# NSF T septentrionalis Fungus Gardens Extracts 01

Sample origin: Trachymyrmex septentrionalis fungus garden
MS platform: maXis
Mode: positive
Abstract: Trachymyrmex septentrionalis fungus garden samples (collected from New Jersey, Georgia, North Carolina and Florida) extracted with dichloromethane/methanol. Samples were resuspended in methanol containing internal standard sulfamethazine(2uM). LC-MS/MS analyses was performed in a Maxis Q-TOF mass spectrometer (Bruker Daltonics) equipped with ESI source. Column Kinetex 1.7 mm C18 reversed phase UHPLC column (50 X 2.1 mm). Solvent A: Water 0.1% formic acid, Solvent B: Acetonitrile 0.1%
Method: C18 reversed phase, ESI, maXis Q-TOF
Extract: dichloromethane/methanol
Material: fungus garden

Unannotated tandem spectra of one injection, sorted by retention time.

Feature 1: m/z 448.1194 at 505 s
279.9305 / 1000
199.9670 / 687
280.9325 / 182
281.9331 / 91
201.9615 / 67
261.9203 / 48
200.9664 / 42
166.9825 / 37
193.1015 / 37
191.1395 / 30
248.2526 / 28
421.1369 / 27
279.9852 / 23
256.1118 / 21
282.2434 / 21
271.2079 / 21
446.2603 / 20
165.9766 / 20

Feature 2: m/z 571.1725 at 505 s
571.1755 / 1000
399.0278 / 396
404.1906 / 351
377.0466 / 286
234.1505 / 160
569.5336 / 127
281.1445 / 107
183.0789 / 103
313.2191 / 92
280.1556 / 86
188.1425 / 81
405.1823 / 77
177.0932 / 75
239.1660 / 74
379.0368 / 70
307.1765 / 70
348.0682 / 70
332.2218 / 69

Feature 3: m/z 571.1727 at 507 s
571.1727 / 1000
569.5306 / 899
404.1850 / 407
399.0268 / 272
331.2169 / 235
317.2501 / 117
405.1889 / 93
313.2074 / 85
401.0254 / 83
400.0278 / 73
406.1871 / 57
377.0433 / 49
313.2892 / 46
333.2500 / 44
281.1448 / 32
333.3071 / 30
303.2693 / 30
295.2041 / 30

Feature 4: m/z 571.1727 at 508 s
569.5312 / 1000
571.1736 / 654
404.1858 / 340
399.0262 / 288
331.2141 / 205
313.2052 / 168
377.0515 / 104
405.1929 / 88
317.2514 / 82
331.3006 / 61
551.5195 / 61
313.2921 / 56
333.2462 / 49
281.1383 / 45
400.0303 / 43
406.1822 / 40
369.1696 / 37
314.2942 / 35

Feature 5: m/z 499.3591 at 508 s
499.3582 / 1000
335.2242 / 106
283.2632 / 38
336.2236 / 31
303.1515 / 23
343.2046 / 15
442.3054 / 15
183.0632 / 15
225.1526 / 13
332.0865 / 13
180.1416 / 12
325.1799 / 12
424.1034 / 12
332.1165 / 12
272.1968 / 11
346.2068 / 11
245.1318 / 11
412.2783 / 10

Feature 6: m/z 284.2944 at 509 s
284.2920 / 1000
282.2265 / 110

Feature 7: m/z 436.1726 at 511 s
358.1255 / 1000
436.1731 / 937
332.1131 / 731
301.1582 / 265
223.1140 / 228
254.0571 / 207
333.1206 / 197
359.1363 / 182
400.1623 / 158
189.1422 / 151
228.0506 / 140
253.0998 / 136
323.1509 / 123
276.1605 / 114
418.9370 / 111
231.2070 / 110
275.1287 / 104
355.3282 / 104

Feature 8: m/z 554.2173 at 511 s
239.1424 / 1000
240.1468 / 244
355.0690 / 150
285.0087 / 112
223.0622 / 98
554.2225 / 95
357.0717 / 74
299.0609 / 70
356.0680 / 69
225.0388 / 66
281.0518 / 45
498.1586 / 45
225.0910 / 40
300.0551 / 38
356.1114 / 38
301.0637 / 32
286.0077 / 30
227.0384 / 29

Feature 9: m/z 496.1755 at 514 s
284.0565 / 1000
207.1174 / 703
193.1015 / 456
167.9939 / 403
219.1174 / 194
250.0659 / 167
285.0623 / 158
270.0429 / 115
181.0997 / 111
191.0883 / 104
494.2806 / 83
219.1815 / 81
205.1001 / 75
479.0847 / 72
188.1120 / 71
209.1638 / 69
204.0874 / 68
312.1789 / 66

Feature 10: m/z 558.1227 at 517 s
558.1197 / 1000
454.0616 / 205
283.1057 / 161
299.2319 / 151
255.0751 / 138
173.1393 / 129
273.1523 / 127
379.0682 / 123
421.2289 / 120
182.0064 / 115
225.0533 / 114
555.5679 / 114
181.0889 / 113
270.0371 / 110
211.1146 / 109
215.0883 / 105
349.1759 / 104
419.6610 / 104

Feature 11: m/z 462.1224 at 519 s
406.0597 / 1000
250.1438 / 872
462.1204 / 834
179.0532 / 737
207.0487 / 528
306.2018 / 321
191.1073 / 313
232.1363 / 301
190.1216 / 285
249.1505 / 264
225.9981 / 236
278.1342 / 185
296.1461 / 171
303.2705 / 168
309.2853 / 163
219.0954 / 155
180.0686 / 153
182.0099 / 153

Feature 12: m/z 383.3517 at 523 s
201.1608 / 1000
302.2577 / 905
174.1656 / 685
189.1250 / 536
260.0173 / 423
299.1264 / 405
327.2287 / 399
300.2304 / 381
323.2277 / 333
187.1587 / 327
331.1731 / 315
324.3363 / 303
218.1977 / 286
209.0928 / 268
224.2013 / 185

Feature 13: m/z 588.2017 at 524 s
403.2101 / 1000
299.1434 / 475
466.1333 / 450
570.1774 / 275
404.2094 / 252
195.0887 / 245
326.1618 / 227
421.1743 / 199
193.1148 / 190
467.1235 / 177
467.1560 / 174
265.1259 / 168
325.1552 / 161
311.2990 / 158
422.1577 / 156
381.1215 / 154
221.0925 / 151
278.1435 / 145

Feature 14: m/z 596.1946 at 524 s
596.1945 / 1000
446.0879 / 603
191.1429 / 539
540.1324 / 347
447.0931 / 130
541.1367 / 114
383.2250 / 85
192.1455 / 81
448.0833 / 73
542.1340 / 70
279.1081 / 62
281.1524 / 61
406.0602 / 52
337.2226 / 39
338.2217 / 38
543.1291 / 36
390.0278 / 35
449.0930 / 35

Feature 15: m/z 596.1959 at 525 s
596.1957 / 1000
446.0900 / 504
191.1435 / 468
540.1353 / 266
383.2217 / 130
447.0948 / 126
541.1371 / 120
448.0901 / 75
390.0282 / 65
542.1287 / 60
323.1964 / 43
338.2226 / 41
281.1552 / 41
406.0656 / 39
219.0836 / 36
337.2151 / 32
188.1164 / 31
415.1980 / 31

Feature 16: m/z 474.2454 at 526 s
191.1408 / 1000
418.1847 / 620
474.2489 / 333
419.1917 / 272
471.3629 / 95
309.2241 / 94
420.1790 / 90
324.1425 / 89
178.1351 / 85
185.1171 / 80
263.1329 / 76
313.2719 / 73
206.0420 / 69
173.1373 / 65
234.1604 / 65
286.1061 / 58
281.1930 / 57
472.3991 / 57

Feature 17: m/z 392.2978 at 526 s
181.1047 / 1000
293.1933 / 950
275.1783 / 364
294.1980 / 245
182.1075 / 215
291.2000 / 121
297.1504 / 119
197.1005 / 118
205.1058 / 113
249.1617 / 108
265.1963 / 108
239.0666 / 107
271.1119 / 107
295.1886 / 104
364.0659 / 102
185.1306 / 100
255.1172 / 97
195.1167 / 71

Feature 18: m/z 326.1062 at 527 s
242.2486 / 1000
199.9664 / 394
243.2495 / 223
324.3255 / 90
166.9887 / 66
201.9655 / 58
200.9653 / 40
244.2579 / 31
168.9777 / 23
296.1641 / 20
243.2948 / 20
167.9862 / 17
189.9817 / 16
257.1449 / 15
206.1900 / 13
246.1858 / 13
244.7898 / 12
324.2518 / 10

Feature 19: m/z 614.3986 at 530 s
239.1438 / 1000
295.2054 / 864
399.2697 / 544
343.2058 / 412
191.1460 / 369
240.1433 / 281
447.2653 / 123
519.3273 / 121
305.2493 / 104
400.2687 / 101
333.2917 / 94
178.1195 / 87
265.1589 / 81
237.0855 / 79
446.1159 / 72
296.2072 / 68
614.4026 / 67
413.2737 / 66

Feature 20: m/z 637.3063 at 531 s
637.3065 / 1000
582.2390 / 503
393.0910 / 379
337.0192 / 286
407.2821 / 260
469.1087 / 256
581.2424 / 247
327.1101 / 169
449.1488 / 166
293.1042 / 155
357.7780 / 155
429.1101 / 155
312.2976 / 153
466.2131 / 151
435.2947 / 148
231.1486 / 144
285.1060 / 144
394.2259 / 144

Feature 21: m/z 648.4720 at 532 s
646.4346 / 1000
568.4124 / 788
591.4105 / 788
533.2892 / 626
590.4054 / 569
233.1732 / 399
286.1378 / 346
363.2585 / 337
645.5549 / 329
463.2839 / 314
309.2332 / 309
413.2514 / 295
569.4240 / 266
509.3462 / 252
333.2920 / 249
351.3086 / 249
407.2290 / 249
249.1039 / 241

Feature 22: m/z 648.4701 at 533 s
590.4005 / 1000
568.4182 / 316
415.2516 / 289
200.0898 / 233
478.2935 / 222
223.0901 / 220
340.1768 / 220
305.1332 / 215
591.4008 / 208
645.4460 / 200
428.3260 / 193
570.4334 / 188
329.1772 / 184
369.2799 / 175
446.1610 / 173
592.3959 / 159
417.2282 / 157
388.1257 / 155

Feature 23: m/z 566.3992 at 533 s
239.1448 / 1000
191.1423 / 913
351.2682 / 580
399.2660 / 437
415.2688 / 411
265.1542 / 216
240.1441 / 200
193.1478 / 148
321.2199 / 146
221.1235 / 141
400.2731 / 141
449.0097 / 139
217.1585 / 131
352.2713 / 129
564.3126 / 127
401.2671 / 120
206.0802 / 116
327.3358 / 116

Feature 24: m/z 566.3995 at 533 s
191.1421 / 1000
239.1435 / 722
351.2697 / 563
399.2661 / 472
400.2707 / 156
192.1450 / 142
401.2407 / 120
207.1452 / 112
476.0445 / 76
241.1733 / 74
298.2689 / 70
403.2589 / 68
327.3382 / 67
368.3427 / 64
286.1636 / 63
295.2093 / 61
265.1625 / 60
475.6849 / 59

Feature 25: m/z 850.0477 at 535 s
808.0010 / 1000
809.0071 / 187
692.4377 / 68
789.4789 / 57
563.9844 / 44
676.0137 / 42
447.1817 / 41
551.3611 / 38
742.3594 / 38
847.5984 / 37
798.6992 / 36
808.1917 / 36
810.0135 / 36
299.2599 / 35
424.2048 / 35
507.3720 / 35
848.4773 / 35
481.9490 / 33

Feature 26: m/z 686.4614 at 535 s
279.1232 / 1000
445.1876 / 636
446.1868 / 291
335.1826 / 289
219.1745 / 194
280.1260 / 116
415.1747 / 89
375.2792 / 83
220.1750 / 72
336.1975 / 53
447.1935 / 53
297.1229 / 45
391.2398 / 39
205.1247 / 34
207.1727 / 30
378.2497 / 24
279.0630 / 24
337.1926 / 21

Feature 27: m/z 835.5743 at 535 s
835.5717 / 1000
312.2989 / 49
257.1608 / 32
776.4724 / 31
833.5216 / 30
313.2992 / 30
661.8541 / 24
368.3470 / 23
384.3136 / 22
691.4116 / 22
475.1754 / 21
343.0036 / 20
455.0668 / 19
307.9469 / 19
477.3162 / 19
580.5401 / 18
507.3271 / 18
311.2932 / 17

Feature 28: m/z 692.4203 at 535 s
692.4235 / 1000
549.4836 / 124
690.7944 / 72
435.2986 / 58
690.4544 / 56
338.1111 / 53
375.2826 / 52
219.2110 / 51
382.2010 / 51
239.2307 / 49
309.1672 / 48
344.1888 / 47
192.0748 / 47
560.2313 / 46
285.1559 / 45
409.2927 / 45
535.4662 / 45
636.4182 / 44

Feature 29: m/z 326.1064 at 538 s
199.9651 / 1000
166.9843 / 164
200.9666 / 134
199.9913 / 114
201.9722 / 113
165.9755 / 108
227.0836 / 66
203.1162 / 55
221.1482 / 54
200.2008 / 47
324.2077 / 41
202.9658 / 29
204.0556 / 24
199.8155 / 19

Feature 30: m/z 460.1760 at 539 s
237.1273 / 1000
404.1142 / 465
189.1279 / 288
238.1308 / 163
405.1184 / 102
460.1752 / 81
209.0947 / 51
222.1066 / 49
181.0634 / 35
348.0516 / 30
406.1091 / 30
223.1166 / 29
279.1714 / 27
359.3308 / 26
190.1371 / 25
195.0854 / 25
197.0935 / 22
382.1243 / 22

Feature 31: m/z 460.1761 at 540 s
237.1266 / 1000
404.1136 / 521
189.1262 / 510
238.1315 / 206
460.1771 / 168
405.1134 / 168
195.0804 / 73
356.1183 / 49
208.0865 / 49
325.1693 / 44
326.0630 / 43
269.0978 / 41
357.1136 / 28
191.0853 / 26
204.0905 / 26
224.1192 / 25
362.3299 / 25
209.1295 / 25

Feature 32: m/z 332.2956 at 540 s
332.2952 / 1000
192.1659 / 76
276.2042 / 66
251.9409 / 59
261.0163 / 57
315.1829 / 56
252.2295 / 52
234.1832 / 39
208.2138 / 38
217.1924 / 34
187.1782 / 22

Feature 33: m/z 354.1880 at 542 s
354.1881 / 1000
228.0495 / 353
229.0503 / 134
268.0778 / 112
269.0812 / 32
282.0936 / 28
315.0841 / 27
230.0497 / 23
283.1031 / 23
254.0606 / 17
270.2771 / 17
210.0306 / 15
185.1315 / 14
236.1231 / 14
201.1630 / 14
338.0767 / 13
229.1530 / 12
297.1122 / 12

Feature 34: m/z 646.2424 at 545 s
438.1734 / 1000
646.2397 / 211
439.1754 / 166
440.1739 / 135
312.3320 / 34
361.9729 / 28
363.9746 / 22
213.1115 / 20
643.4674 / 19
456.1960 / 19
285.1399 / 18
404.1921 / 18
301.1349 / 17
221.0858 / 16
266.0292 / 16
589.3599 / 16
590.1854 / 16
436.1572 / 16

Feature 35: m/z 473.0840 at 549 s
306.0982 / 1000
167.9937 / 573
307.0987 / 276
207.9904 / 81
191.1324 / 78
439.1238 / 76
179.9910 / 75
288.0827 / 74
265.1763 / 73
252.2287 / 72
290.2617 / 68
169.9931 / 66
189.1332 / 66
169.0563 / 61
213.1809 / 60
216.0807 / 58
191.0192 / 55
382.2345 / 52

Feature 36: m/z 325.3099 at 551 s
284.2936 / 1000
285.3018 / 65
289.1743 / 51
267.1135 / 37
234.0337 / 35
199.9618 / 33
283.7426 / 31
303.1272 / 30
284.7308 / 28
263.1956 / 26
224.1490 / 25
204.0884 / 24
228.2312 / 24
265.1601 / 24
240.8671 / 23
212.2031 / 22
286.2979 / 21
251.1330 / 14

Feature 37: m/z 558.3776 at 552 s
558.3749 / 1000
446.2530 / 622
197.0786 / 259
448.2671 / 213
334.1226 / 141
447.2514 / 141
216.1017 / 139
234.1185 / 119
208.1310 / 104
500.3652 / 90
388.2503 / 80
498.3668 / 65
386.2242 / 60
235.1183 / 58
198.0852 / 55
343.1270 / 54
335.1303 / 49
237.1365 / 48

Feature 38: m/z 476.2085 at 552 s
476.2060 / 1000
420.1484 / 846
316.0819 / 782
239.1410 / 726
197.1007 / 347
253.1601 / 253
422.1516 / 253
260.0246 / 244
216.0978 / 227
345.1475 / 196
240.1412 / 193
339.2037 / 193
365.2001 / 184
473.3907 / 181
297.1308 / 179
299.2970 / 173
337.1837 / 170
474.4781 / 166

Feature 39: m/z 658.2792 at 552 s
295.2075 / 1000
658.2884 / 580
404.1149 / 521
577.4568 / 481
296.2083 / 467
599.4391 / 451
281.1479 / 400
554.2203 / 332
491.2912 / 302
218.1631 / 258
327.1357 / 258
600.4382 / 250
377.2994 / 231
415.2459 / 213
251.1406 / 208
239.1474 / 203
269.1454 / 183
435.2188 / 183

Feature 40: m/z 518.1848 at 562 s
518.1865 / 1000
251.0471 / 264
377.1916 / 116
462.1250 / 113
179.0499 / 107
207.0477 / 107
197.9485 / 105
249.1448 / 97
193.0735 / 88
261.2210 / 81
406.0552 / 75
208.0505 / 67
464.2431 / 63
281.1202 / 62
237.1336 / 58
432.2822 / 55
408.3015 / 52
238.1337 / 51

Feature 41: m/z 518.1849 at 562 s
251.0472 / 1000
518.1884 / 455
377.1872 / 212
515.4183 / 173
502.2799 / 160
209.1498 / 158
182.0755 / 149
179.0758 / 131
167.9954 / 123
231.1228 / 121
252.0598 / 120
226.0651 / 116
195.1126 / 112
250.9899 / 112
243.2108 / 107
269.0701 / 107
279.2127 / 107
220.0198 / 105

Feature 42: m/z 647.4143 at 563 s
647.4094 / 1000
281.1393 / 448
645.4426 / 296
587.3950 / 268
364.3594 / 255
263.1235 / 203
365.3640 / 194
588.4008 / 178
235.1232 / 156
645.3903 / 154
538.3589 / 136
361.1988 / 127
430.2587 / 126
193.1249 / 121
484.2345 / 119
315.2264 / 118
189.0218 / 116
233.1392 / 116

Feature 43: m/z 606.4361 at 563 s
336.1812 / 1000
606.4310 / 803
276.1571 / 750
258.1466 / 705
322.1611 / 482
494.3048 / 295
434.2956 / 269
217.1201 / 251
364.1776 / 228
337.1845 / 219
189.1435 / 203
277.1601 / 185
603.4366 / 175
218.1229 / 152
188.1106 / 150
235.1397 / 149
248.1272 / 144
365.1783 / 138

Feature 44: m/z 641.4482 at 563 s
477.3165 / 1000
478.3224 / 382
317.1851 / 374
641.4494 / 227
281.1405 / 209
335.1997 / 201
235.1321 / 148
457.2320 / 87
391.3246 / 81
233.1539 / 80
189.1339 / 80
325.2394 / 77
391.2847 / 77
293.1955 / 75
204.1019 / 74
477.4017 / 73
302.2163 / 70
375.9433 / 69

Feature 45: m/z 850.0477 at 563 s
808.0030 / 1000
808.9958 / 110
846.5294 / 106
847.6545 / 87
847.5326 / 75
576.5078 / 67
549.4843 / 66
352.3560 / 61
575.4910 / 58
309.1302 / 52
255.2179 / 49
649.4263 / 49
369.1545 / 46
708.4274 / 44
368.1434 / 44
577.5129 / 44
257.2267 / 43
320.1988 / 41

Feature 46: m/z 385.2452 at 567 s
273.1194 / 1000
275.1146 / 157
274.1276 / 124
307.1563 / 81
284.2875 / 64
257.1570 / 63
367.3404 / 60
383.2079 / 54
325.1765 / 50
368.2516 / 50
283.0652 / 49
304.2610 / 47
368.3507 / 44
275.7961 / 42
250.2426 / 39
246.0504 / 37
314.1583 / 34
231.0936 / 24

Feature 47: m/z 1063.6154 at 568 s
1063.6154 / 1000
217.1581 / 26
490.2321 / 26
633.1853 / 25
1041.6349 / 24
869.4893 / 24
724.3323 / 23
1043.6578 / 23
1060.6533 / 23
466.8016 / 22
888.5093 / 22
740.9134 / 21
871.5068 / 21
1060.2965 / 21
876.5676 / 20
295.8271 / 20
479.7173 / 20
539.5559 / 19

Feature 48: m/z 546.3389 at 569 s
206.0998 / 1000
191.1434 / 950
371.2044 / 370
314.1584 / 306
207.0998 / 205
192.1470 / 198
175.1155 / 177
372.2098 / 172
325.2154 / 137
377.1829 / 118
315.1576 / 112
378.1858 / 102
259.0969 / 92
433.2582 / 84
544.4457 / 84
207.0053 / 76
368.2309 / 74
393.2469 / 69

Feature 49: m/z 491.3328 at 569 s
491.3330 / 1000
379.2106 / 440
377.1892 / 251
489.4292 / 146
265.0624 / 136
380.2042 / 113
321.1180 / 107
308.1060 / 100
322.1304 / 94
263.1710 / 90
167.9906 / 88
267.0778 / 84
374.2945 / 84
419.1822 / 84
437.3088 / 81
409.3591 / 78
370.3837 / 72
453.2283 / 71

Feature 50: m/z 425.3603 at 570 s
425.3589 / 1000
314.1873 / 198
299.1642 / 94
370.2489 / 43
372.1504 / 38
243.0999 / 33
355.2315 / 29
191.1460 / 24
371.2497 / 22
343.1839 / 22
258.1212 / 21
316.0887 / 20
209.1240 / 17
206.0609 / 17
315.1946 / 17
371.1446 / 14
260.0208 / 13
249.0406 / 13

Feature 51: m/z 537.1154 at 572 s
370.1298 / 1000
314.0664 / 232
371.1320 / 231
372.1261 / 87
315.0685 / 54
313.0582 / 29
316.0615 / 26
286.0715 / 20
203.1472 / 14
221.1013 / 12
258.0053 / 12

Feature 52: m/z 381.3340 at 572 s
379.2281 / 1000
364.2025 / 699
379.2801 / 460
381.3377 / 371
256.2633 / 317
378.2239 / 307
321.1434 / 256
299.3167 / 248
201.9669 / 188
281.1630 / 146
379.3593 / 143
239.0845 / 134
214.0923 / 119
312.1679 / 117
303.0944 / 116
296.1993 / 112
204.0908 / 109
264.0904 / 102

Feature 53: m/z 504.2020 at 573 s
251.0483 / 1000
504.2046 / 593
330.1068 / 392
314.0623 / 353
356.1097 / 287
448.1435 / 283
191.1453 / 246
252.0493 / 215
175.1102 / 180
450.1298 / 176
315.0709 / 151
363.1700 / 148
426.0132 / 143
377.1890 / 140
249.0862 / 129
342.0577 / 128
293.1484 / 127
358.1022 / 121

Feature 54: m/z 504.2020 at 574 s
251.0483 / 1000
504.2046 / 271
252.0460 / 185
192.1453 / 175
274.0429 / 167
175.1085 / 148
356.1079 / 136
314.0623 / 126
191.1447 / 99
330.0976 / 89
272.0922 / 86
354.1057 / 83
210.0686 / 80
281.0922 / 80
338.2186 / 80
299.1068 / 75
178.0351 / 74
393.2207 / 74

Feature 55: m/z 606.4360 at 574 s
322.1637 / 1000
276.1590 / 350
434.2894 / 252
304.1543 / 238
323.1698 / 153
546.4138 / 71
305.1560 / 68
435.2923 / 68
388.2841 / 54
235.1316 / 48
217.1252 / 38
606.4362 / 37
192.0693 / 37
416.2801 / 37
262.1403 / 36
258.1511 / 33
277.1678 / 32
216.1391 / 19

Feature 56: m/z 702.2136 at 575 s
355.0701 / 1000
299.0615 / 498
359.0275 / 441
356.0705 / 319
285.0093 / 262
223.0641 / 252
357.0693 / 184
225.0434 / 176
360.0315 / 175
281.0507 / 169
429.0865 / 139
341.0181 / 132
371.1000 / 109
361.0243 / 102
373.0796 / 84
300.0612 / 81
266.9999 / 73
342.0207 / 67

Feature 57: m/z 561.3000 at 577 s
394.3169 / 1000
310.3081 / 881
295.2068 / 727
251.0478 / 713
189.1635 / 697
282.2787 / 497
247.2041 / 410
259.2454 / 291
278.1756 / 212
395.3096 / 197
360.3331 / 193
251.0979 / 180
296.2088 / 169
248.2059 / 158
299.3004 / 149
301.1316 / 148
263.1570 / 138
429.1350 / 131

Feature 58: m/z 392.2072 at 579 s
167.9925 / 1000
392.2031 / 661
168.9930 / 151
308.2915 / 140
316.2054 / 120
169.9961 / 102
390.2550 / 98
389.2473 / 90
240.2412 / 76
261.1304 / 65
226.2157 / 62
167.9626 / 61
176.0167 / 59
167.9217 / 56
168.0247 / 55
210.1824 / 50
271.2478 / 50
325.3263 / 43

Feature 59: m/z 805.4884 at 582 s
366.3720 / 1000
415.1748 / 476
367.3765 / 385
528.3046 / 361
471.2373 / 347
416.1765 / 262
441.2984 / 198
284.2961 / 193
527.3135 / 161
472.2408 / 133
675.3497 / 108
731.4113 / 103
219.1750 / 101
563.2302 / 94
442.3180 / 83
802.5396 / 79
564.2309 / 72
368.3812 / 66

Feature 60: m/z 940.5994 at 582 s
940.5968 / 1000
528.3022 / 59
366.3722 / 38
472.2476 / 37
416.1770 / 36
529.3065 / 36
415.1726 / 32
582.2479 / 30
473.2332 / 28
583.2426 / 28
638.3001 / 25
565.2195 / 25
527.2928 / 23
620.2943 / 23
584.3657 / 21
471.2336 / 20
640.3164 / 19
547.3309 / 18

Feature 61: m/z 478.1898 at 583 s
366.3744 / 1000
284.2958 / 634
199.9684 / 627
277.2180 / 345
293.1963 / 323
181.1023 / 224
285.2961 / 214
203.0713 / 178
367.3862 / 157
311.2082 / 150
179.9969 / 147
306.0685 / 146
462.4675 / 143
476.4192 / 143
207.1213 / 140
294.2013 / 140
463.3342 / 138
265.8767 / 137

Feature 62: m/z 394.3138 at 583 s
392.3896 / 1000
310.3075 / 381
184.1716 / 167
392.3018 / 159
276.2758 / 143
268.2602 / 130
209.1855 / 123
185.1770 / 115
193.1981 / 115
212.1919 / 112
196.1717 / 106
238.2204 / 105
217.1978 / 102
311.3130 / 91
275.2703 / 90
293.2825 / 90
177.0906 / 89
346.3482 / 88

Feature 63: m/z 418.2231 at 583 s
167.9949 / 1000
418.2232 / 567
335.1125 / 204
342.2962 / 141
416.3893 / 135
294.1428 / 121
335.2028 / 120
303.2089 / 119
179.9948 / 106
219.0526 / 93
182.1518 / 91
168.9898 / 89
292.1441 / 85
245.2321 / 83
336.1162 / 78
251.2345 / 76
169.0981 / 74
416.4271 / 74

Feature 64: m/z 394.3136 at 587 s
392.3896 / 1000
167.9947 / 343
275.2733 / 219
311.3134 / 206
199.9630 / 201
293.2796 / 191
201.9617 / 162
310.3152 / 134
267.2657 / 128
239.2243 / 127
226.2540 / 121
224.2065 / 117
268.3005 / 117
222.1027 / 116
225.1646 / 115
198.1800 / 110
257.0205 / 108
226.2107 / 103

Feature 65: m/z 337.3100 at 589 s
256.2629 / 1000
224.1278 / 104
257.2674 / 91
245.2308 / 46
279.1580 / 44
264.2421 / 42
258.2637 / 41
291.2520 / 38
317.2093 / 35
177.1683 / 35
219.2013 / 31
189.1625 / 30
214.2130 / 30
203.0354 / 29
322.3141 / 25
296.3316 / 24
257.8600 / 21
245.0356 / 18

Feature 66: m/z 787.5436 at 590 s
787.5408 / 1000
727.5258 / 455
705.5386 / 213
728.5152 / 190
706.5461 / 163
729.5334 / 87
392.3861 / 78
785.5162 / 66
297.2731 / 64
499.3435 / 63
672.4727 / 61
538.3867 / 58
222.1165 / 56
463.3496 / 55
194.9981 / 54
671.4559 / 54
707.5454 / 54
297.2276 / 49

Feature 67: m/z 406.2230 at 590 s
404.2966 / 1000
322.2137 / 220
406.2236 / 196
167.9948 / 163
168.9939 / 70
249.1302 / 65
169.9910 / 58
203.1900 / 58
250.1310 / 58
326.3406 / 56
241.1908 / 51
196.1634 / 50
296.2070 / 49
368.3857 / 49
306.1915 / 45
345.2646 / 43
276.2839 / 42
323.2156 / 40

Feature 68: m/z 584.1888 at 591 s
417.2028 / 1000
418.2044 / 419
335.1265 / 256
282.1891 / 229
245.1100 / 183
419.2015 / 138
246.1146 / 84
185.0996 / 76
337.1384 / 69
389.2109 / 54
336.1349 / 53
250.2157 / 46
222.2238 / 44
582.4784 / 43
307.1263 / 39
231.0939 / 38
283.1904 / 36
581.3878 / 31

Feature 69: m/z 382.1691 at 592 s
199.9655 / 1000
298.3101 / 640
299.3140 / 188
200.9691 / 109
380.3897 / 92
201.9628 / 89
166.9861 / 59
165.9804 / 39
300.3185 / 19
284.2965 / 16
168.9801 / 14

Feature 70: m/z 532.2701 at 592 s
532.2717 / 1000
239.1424 / 663
476.2068 / 601
530.3472 / 495
316.0826 / 244
260.0199 / 187
477.2127 / 179
317.0814 / 134
253.1575 / 129
391.2068 / 122
167.9995 / 111
197.1026 / 104
392.1864 / 101
166.9935 / 97
365.2917 / 96
295.1814 / 83
251.0397 / 78
183.0825 / 77

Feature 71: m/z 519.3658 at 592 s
519.3682 / 1000
407.2362 / 633
251.0446 / 575
408.2455 / 179
265.0612 / 118
517.3565 / 112
253.0656 / 99
377.1924 / 93
252.0483 / 89
410.2615 / 87
463.3100 / 86
299.0545 / 83
295.1155 / 82
296.1259 / 81
236.1498 / 78
251.1193 / 75
277.1075 / 75
257.2060 / 71

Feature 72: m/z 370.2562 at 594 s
370.2554 / 1000
285.2981 / 202
286.1627 / 86
272.1482 / 85
300.1775 / 74
260.1483 / 70
199.9658 / 68
176.0552 / 66
232.1149 / 61
286.3001 / 53
353.2073 / 53
297.1462 / 46
190.0686 / 40
230.0944 / 38
368.3829 / 36
284.2949 / 35
288.1793 / 35
218.1009 / 34

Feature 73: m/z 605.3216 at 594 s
181.0448 / 1000
170.9687 / 494
213.0176 / 404
603.5361 / 158
603.4525 / 131
404.2199 / 105
602.4473 / 98
194.9263 / 98
177.0895 / 95
355.1200 / 94
170.9956 / 83
297.2718 / 73
343.2255 / 69
406.2178 / 63
189.1693 / 56
172.9715 / 55
306.2827 / 51
521.3917 / 51

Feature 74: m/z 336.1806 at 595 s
256.2666 / 1000
167.9931 / 388
224.1294 / 182
169.9869 / 128
251.1216 / 52
168.0456 / 51
169.0030 / 46
332.2483 / 43
169.8681 / 19
